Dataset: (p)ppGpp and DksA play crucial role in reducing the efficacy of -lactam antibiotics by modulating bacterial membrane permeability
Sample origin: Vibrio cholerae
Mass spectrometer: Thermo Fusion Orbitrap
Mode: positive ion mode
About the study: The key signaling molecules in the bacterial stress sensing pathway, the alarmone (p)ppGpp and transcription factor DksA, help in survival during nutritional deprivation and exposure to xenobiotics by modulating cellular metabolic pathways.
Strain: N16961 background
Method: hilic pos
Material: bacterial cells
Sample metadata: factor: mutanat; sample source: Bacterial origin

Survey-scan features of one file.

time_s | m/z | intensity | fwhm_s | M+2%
1069 | 124.0394 | 5.4e4 | 163 | -
1069 | 278.9518 | 1.5e4 | 369 | -
1069 | 218.0336 | 1.3e4 | 280 | -
1069 | 195.1227 | 9.6e3 | 14 | -
1069 | 429.0890 | 8.8e3 | 90 | -
1071 | 152.1282 | 1.2e4 | 261 | -
1071 | 348.3110 | 6.4e3 | 181 | -
1072 | 143.1067 | 1.2e4 | 192 | -
1072 | 164.1363 | 9.5e3 | 389 | -
1072 | 197.1536 | 8.0e3 | 236 | -
1074 | 142.0350 | 1.2e4 | 398 | -
1080 | 213.1849 | 1.0e4 | 181 | -
1081 | 466.1485 | 8.4e3 | 107 | -
1085 | 125.0962 | 9.8e3 | 199 | -
1085 | 195.1228 | 9.0e3 | 16 | -
1085 | 201.0264 | 6.3e3 | 94 | -
1087 | 287.2217 | 6.8e4 | 342 | -
1087 | 203.0855 | 1.1e4 | 78 | -
1087 | 202.0560 | 6.6e3 | 149 | -
1087 | 394.3469 | 6.1e3 | 369 | -
1088 | 263.2492 | 7.7e3 | 20 | -
1090 | 146.0812 | 9.6e3 | 213 | -
1090 | 256.1908 | 5.5e3 | 71 | -
1090 | 129.1023 | 5.5e3 | 23 | -
1090 | 185.1172 | 5.5e3 | 349 | -
1092 | 171.1015 | 5.9e3 | 66 | -
1092 | 169.0374 | 5.2e3 | 32 | -
1094 | 466.1397 | 2.3e4 | 218 | -
1094 | 372.3191 | 6.2e3 | 390 | -
1096 | 140.1152 | 1.2e4 | 192 | -
1096 | 217.2162 | 9.0e3 | 75 | -
1096 | 134.0812 | 6.8e3 | 170 | -
1097 | 199.1693 | 6.9e4 | 298 | -
1097 | 87.0442 | 6.1e3 | 225 | -
1099 | 253.2163 | 5.6e3 | 154 | -
1099 | 236.1129 | 5.2e3 | 128 | -
1101 | 141.1638 | 2.1e4 | 763 | -
1103 | 447.1166 | 2.2e4 | 238 | -
1103 | 263.2491 | 8.2e3 | 11 | -
1103 | 219.1744 | 7.4e3 | 204 | -
1105 | 195.1225 | 7.1e3 | 16 | -
1105 | 380.7070 | 5.2e3 | 94 | -
1106 | 138.9195 | 6.6e3 | 110 | -
1108 | 137.1326 | 3.1e4 | 270 | -
1108 | 177.1122 | 5.4e3 | 121 | -
1108 | 98.0714 | 5.3e3 | 21 | -
1110 | 79.0214 | 3.6e4 | 277 | -
1110 | 446.1194 | 3.0e4 | 264 | -
1110 | 155.1067 | 7.6e3 | 227 | -
1110 | 368.7224 | 5.6e3 | 64 | -
1112 | 465.1425 | 6.4e4 | 266 | -
1112 | 136.0216 | 3.1e4 | 417 | -
1112 | 234.2428 | 1.3e4 | 195 | -
1112 | 283.2632 | 6.5e3 | 75 | -
1113 | 114.0663 | 7.1e3 | 316 | -
1115 | 128.1071 | 5.5e3 | 137 | -
1115 | 355.0115 | 5.3e3 | 69 | -
1117 | 81.0700 | 1.3e4 | 176 | -
1117 | 255.2319 | 1.2e4 | 236 | -
1117 | 219.0176 | 1.2e4 | 229 | -
1117 | 127.1118 | 5.8e3 | 117 | -
1119 | 263.2489 | 7.5e3 | 18 | -
1119 | 96.0445 | 7.2e3 | 39 | -
1119 | 116.9860 | 6.5e3 | 165 | -
1119 | 181.1223 | 6.1e3 | 142 | -
1119 | 252.9189 | 5.9e3 | 100 | -
1122 | 371.1013 | 1.4e4 | 133 | -
1122 | 229.1435 | 5.5e3 | 55 | -
1124 | 283.2247 | 6.3e3 | 92 | -
1124 | 345.0871 | 5.5e3 | 123 | -
1124 | 173.1172 | 5.4e3 | 232 | -
1128 | 195.1228 | 9.9e3 | 25 | -
1128 | 484.0762 | 6.1e3 | 30 | -
1128 | 352.7619 | 5.7e3 | 218 | -
1129 | 83.0857 | 7.6e3 | 28 | -
1129 | 180.9784 | 5.2e3 | 32 | -
1133 | 104.0707 | 1.1e4 | 158 | -
1133 | 75.0554 | 7.5e3 | 91 | -
1133 | 200.1281 | 6.9e3 | 105 | -
1133 | 183.1380 | 5.9e3 | 192 | -
1133 | 223.1693 | 5.4e3 | 85 | -
1136 | 263.2493 | 9.2e3 | 103 | -
1138 | 175.1329 | 9.6e3 | 16 | -
1138 | 174.1125 | 5.2e3 | 75 | -
1140 | 151.1118 | 7.5e3 | 27 | -
1144 | 195.1228 | 1.2e4 | 14 | -
1147 | 420.3191 | 3.4e4 | 710 | -
1147 | 331.2844 | 6.5e3 | 183 | -
1147 | 268.1041 | 5.5e3 | 107 | -
1149 | 199.1693 | 5.7e4 | 48 | -
1149 | 100.0758 | 1.2e4 | 194 | -
1149 | 276.2534 | 6.9e3 | 21 | -
1152 | 123.0554 | 3.3e4 | 85 | -
1152 | 195.1228 | 8.6e3 | 9 | -
1154 | 274.2741 | 5.4e3 | 51 | -
1156 | 151.0965 | 1.5e4 | 116 | -
1156 | 129.1023 | 6.9e3 | 53 | -
1158 | 271.2268 | 1.3e4 | 234 | -
1158 | 272.2221 | 1.0e4 | 18 | -
1158 | 222.1125 | 8.8e3 | 43 | -
1158 | 95.0605 | 5.2e3 | 21 | -
1160 | 297.2173 | 2.4e4 | 421 | -
1161 | 166.0863 | 1.3e4 | 286 | -
1163 | 295.2269 | 6.2e3 | 16 | -
1165 | 299.2581 | 1.7e4 | 12 | -
1165 | 375.0793 | 1.2e4 | 9 | -
1165 | 297.2426 | 9.7e3 | 9 | -
1165 | 416.2678 | 7.5e3 | 7 | -
1165 | 306.2428 | 6.0e3 | 117 | -
1165 | 504.3203 | 6.0e3 | 7 | -
1167 | 389.0951 | 3.7e4 | 7 | -
1167 | 131.0816 | 1.8e4 | 589 | -
1167 | 373.1211 | 1.3e4 | 9 | -
1167 | 447.0538 | 7.6e3 | 7 | -
1167 | 98.9189 | 5.7e3 | 35 | -
1168 | 403.1108 | 2.9e4 | 9 | -
1168 | 387.1367 | 1.1e4 | 9 | -
1168 | 344.2260 | 7.1e3 | 7 | -
1170 | 414.6180 | 5.3e3 | 25 | -
1172 | 332.1623 | 3.9e4 | 12 | -
1172 | 226.1802 | 1.5e4 | 44 | -
1172 | 176.0932 | 1.2e4 | 34 | -
1172 | 332.2797 | 6.9e3 | 9 | -
1172 | 226.1590 | 6.8e3 | 268 | -
1172 | 386.6939 | 5.9e3 | 64 | -
1174 | 732.5469 | 2.7e4 | 9 | -
1174 | 572.4371 | 2.0e4 | 7 | -
1174 | 818.3594 | 1.9e4 | 7 | -
1174 | 616.4633 | 1.9e4 | 9 | -
1174 | 660.4895 | 1.7e4 | 9 | -
1174 | 194.1539 | 1.5e4 | 18 | -
1174 | 704.5156 | 1.4e4 | 7 | -
1174 | 708.4891 | 1.3e4 | 9 | -
1174 | 776.5731 | 9.8e3 | 7 | -
1174 | 820.5989 | 6.5e3 | 7 | -
1174 | 173.0822 | 6.5e3 | 28 | -
1175 | 658.5101 | 7.7e4 | 9 | -
1175 | 556.4420 | 7.6e4 | 9 | -
1175 | 343.2956 | 7.3e4 | 9 | -
1175 | 600.4683 | 6.2e4 | 7 | -
1175 | 484.2543 | 5.9e4 | 11 | -
1175 | 702.5364 | 5.2e4 | 9 | -
1175 | 628.4996 | 5.2e4 | 9 | -
1175 | 644.4944 | 4.5e4 | 9 | -
1175 | 672.5259 | 3.7e4 | 9 | -
1175 | 169.1336 | 3.7e4 | 27 | -
1175 | 393.2860 | 3.4e4 | 12 | -
1175 | 746.5626 | 3.3e4 | 9 | -
1175 | 590.4264 | 3.2e4 | 7 | -
1175 | 634.4526 | 3.2e4 | 7 | -
1175 | 688.5206 | 3.0e4 | 9 | -
1175 | 346.2773 | 2.7e4 | 9 | -
1175 | 528.4108 | 2.4e4 | 9 | -
1175 | 722.5054 | 2.4e4 | 7 | -
1175 | 484.3845 | 2.3e4 | 7 | -
1175 | 716.5521 | 2.3e4 | 9 | -
1175 | 678.4789 | 2.2e4 | 7 | -
1175 | 327.0082 | 2.2e4 | 16 | -
1175 | 440.3583 | 2.0e4 | 7 | -
1175 | 790.5886 | 1.9e4 | 9 | -
1175 | 238.1801 | 1.9e4 | 12 | -
1175 | 329.0052 | 1.9e4 | 16 | -
1175 | 576.4107 | 1.8e4 | 9 | -
1175 | 532.3845 | 1.7e4 | 7 | -
1175 | 278.1752 | 1.6e4 | 11 | -
1175 | 228.1958 | 1.6e4 | 11 | -
1175 | 396.3322 | 1.5e4 | 9 | -
1175 | 591.3871 | 1.5e4 | 9 | -
1175 | 664.4634 | 1.5e4 | 7 | -
1175 | 547.3609 | 1.4e4 | 7 | -
1175 | 488.3581 | 1.4e4 | 7 | -
1175 | 620.4372 | 1.4e4 | 9 | -
1175 | 267.1720 | 1.3e4 | 12 | -
1175 | 635.4132 | 1.2e4 | 7 | -
1175 | 454.3740 | 1.1e4 | 7 | -
1175 | 288.2534 | 1.1e4 | 12 | -
1175 | 403.2327 | 1.0e4 | 9 | -
1175 | 212.1645 | 9.8e3 | 32 | -
1175 | 586.4528 | 9.7e3 | 7 | -
1175 | 310.2014 | 9.7e3 | 16 | -
1175 | 330.2640 | 9.5e3 | 12 | -
1175 | 498.4001 | 9.4e3 | 9 | -
1175 | 352.3058 | 9.3e3 | 9 | -
1175 | 577.3715 | 9.1e3 | 7 | -
1175 | 294.2064 | 7.4e3 | 12 | -
1175 | 331.0023 | 7.0e3 | 11 | -
1175 | 351.3299 | 6.5e3 | 14 | -
1177 | 496.4209 | 8.0e4 | 9 | -
1177 | 452.3947 | 7.1e4 | 9 | -
1177 | 584.4733 | 6.3e4 | 9 | -
1177 | 424.3633 | 6.2e4 | 9 | -
1177 | 432.2382 | 6.0e4 | 11 | -
1177 | 394.3528 | 5.7e4 | 9 | -
1177 | 293.1747 | 4.9e4 | 11 | -
1177 | 205.0859 | 4.8e4 | 11 | -
1177 | 371.3267 | 4.0e4 | 7 | -
1177 | 546.4001 | 3.9e4 | 7 | -
1177 | 473.2647 | 3.7e4 | 11 | -
1177 | 380.3372 | 3.6e4 | 7 | -
1177 | 408.3684 | 3.4e4 | 9 | 25
